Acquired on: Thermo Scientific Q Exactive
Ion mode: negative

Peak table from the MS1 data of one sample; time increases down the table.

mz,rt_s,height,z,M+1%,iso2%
352.989,430,8.5e5,-,-,-
446.653,430,6.3e5,-,-,-
835.342,430,5.2e5,-,-,-
801.339,430,4.5e5,-,-,-
800.673,430,4.3e5,-,-,-
766.669,430,3.9e5,-,-,-
604.331,430,3.2e5,-,-,-
781.674,430,3.0e5,-,-,-
571.991,430,2.9e5,-,-,-
692.004,430,2.4e5,-,-,-
943.511,430,2.3e5,-,-,-
440.482,430,2.0e5,-,-,-
903.761,430,1.8e5,2,91,-
931.759,430,1.7e5,2,77,-
500.655,430,1.6e5,-,-,-
930.760,430,1.6e5,-,-,-
490.988,430,1.4e5,-,-,-
198.970,430,1.3e5,-,-,-
464.302,430,3.6e5,-,-,-
411.317,430,3.2e5,-,-,-
982.009,430,2.8e5,-,-,-
675.667,430,2.0e5,-,-,-
494.483,430,1.7e5,-,-,-
929.761,430,1.4e5,-,-,-
500.279,431,3.4e5,-,-,-
519.321,431,2.5e5,-,-,-
625.328,431,1.8e5,-,-,-
273.484,431,1.7e5,-,-,-
445.987,431,8.6e5,-,-,-
463.655,431,5.4e5,-,-,-
542.494,431,5.0e5,-,-,-
486.495,431,2.6e5,-,-,-
821.003,431,2.1e5,-,-,-
194.976,431,1.9e5,-,-,-
495.662,431,1.4e5,-,-,-
677.996,431,1.4e5,-,-,-
358.480,431,1.2e5,-,-,-
640.998,431,4.1e5,-,-,-
501.653,431,4.0e5,-,-,-
502.318,431,2.1e5,-,-,-
137.987,431,2.1e5,-,-,-
534.325,431,2.0e5,-,-,-
945.342,431,2.0e5,-,-,-
70.927,431,1.9e5,-,-,-
944.677,431,1.8e5,-,-,-
254.970,431,1.8e5,-,-,-
533.659,431,1.5e5,-,-,-
140.923,431,1.4e5,-,-,-
142.919,431,1.4e5,-,-,-
517.656,431,1.2e5,-,-,-
492.486,431,7.0e5,-,-,-
380.489,431,6.4e5,-,-,-
640.332,431,3.6e5,-,-,-
840.668,431,2.5e5,-,-,-
355.484,431,1.7e5,-,-,-
549.330,431,1.3e5,-,-,-
785.003,432,7.4e5,-,-,-
480.657,432,5.5e5,-,-,-
479.991,432,5.4e5,-,-,-
839.337,432,5.2e5,-,-,-
406.990,432,5.0e5,-,-,-
425.657,432,4.1e5,-,-,-
429.651,432,3.9e5,-,-,-
678.996,432,2.9e5,-,-,-
392.318,432,2.7e5,-,-,-
392.984,432,2.6e5,-,-,-
132.954,432,2.6e5,-,-,-
917.010,432,2.1e5,-,-,-
390.321,432,1.6e5,-,-,-
233.950,432,1.5e5,-,-,-
703.501,432,1.4e5,-,-,-
516.325,432,1.3e5,-,-,-
196.064,432,1.2e5,-,-,-
802.670,432,5.0e5,-,-,-
410.652,432,4.7e5,-,-,-
141.030,432,1.8e5,-,-,-
143.028,432,1.7e5,-,-,-
448.650,432,1.6e5,-,-,-
566.999,432,1.6e5,-,-,-
387.479,432,1.5e5,-,-,-
87.999,432,1.4e5,-,-,-
675.998,432,1.3e5,-,-,-
178.949,432,3.3e5,-,-,-
798.675,432,1.4e5,-,-,-
330.979,433,1.7e5,-,-,-
620.002,433,1.3e5,-,-,-
733.331,433,1.3e5,-,-,-
146.967,433,8.4e5,-,-,-
277.478,433,5.0e5,-,-,-
803.336,433,3.8e5,-,-,-
767.335,433,3.0e5,-,-,-
447.984,433,2.7e5,-,-,-
462.490,433,1.6e5,-,-,-
407.323,433,1.5e5,-,-,-
747.668,433,1.5e5,-,-,-
763.341,433,1.5e5,-,-,-
839.669,433,1.4e5,-,-,-
758.501,433,1.4e5,-,-,-
905.257,433,1.3e5,-,-,-
785.335,433,1.2e5,-,-,-
